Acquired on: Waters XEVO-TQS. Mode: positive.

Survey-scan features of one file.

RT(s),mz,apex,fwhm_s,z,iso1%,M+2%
149,133.719,2.3e6,11,-,-,-
150,190.747,3.4e6,10,-,-,-
150,140.759,3.0e6,11,-,-,-
150,193.755,2.9e6,13,-,-,-
150,129.814,2.9e6,8,-,-,-
151,97.876,3.7e6,23,-,-,-
151,163.353,3.6e6,8,-,-,-
151,150.040,3.3e6,14,-,-,-
151,150.104,3.1e6,12,-,-,-
151,102.100,2.9e6,15,-,-,-
151,218.974,2.8e6,8,-,-,-
151,227.102,2.8e6,13,-,-,-
151,97.620,2.8e6,5,-,-,-
152,111.317,3.6e6,20,-,-,-
152,143.896,3.0e6,27,-,-,-
152,123.478,2.8e6,5,-,-,-
152,190.939,2.3e6,7,-,-,-
153,149.912,3.5e6,15,-,-,-
153,143.576,3.4e6,11,-,-,-
153,156.889,3.3e6,8,-,-,-
153,179.226,2.8e6,6,-,-,-
154,282.531,3.7e6,46,-,-,-
154,144.792,3.5e6,14,-,-,-
154,143.832,2.3e6,7,-,-,-
156,60.817,3.5e6,20,-,-,-
156,103.700,3.4e6,12,-,-,-
156,133.719,3.1e6,10,-,-,-
156,191.323,3.0e6,11,-,-,-
156,100.116,3.0e6,9,-,-,-
156,282.467,2.9e6,8,-,-,-
156,172.954,2.8e6,8,-,-,-
157,300.452,3.7e6,21,-,-,-
157,135.639,3.4e6,7,-,-,-
157,88.019,3.3e6,19,-,-,-
157,227.038,3.2e6,14,-,-,-
157,130.070,3.1e6,26,-,-,-
158,136.087,3.3e6,6,-,-,-
158,99.924,3.1e6,8,-,-,-
158,162.393,3.1e6,24,-,-,-
158,135.895,3.1e6,5,-,-,-
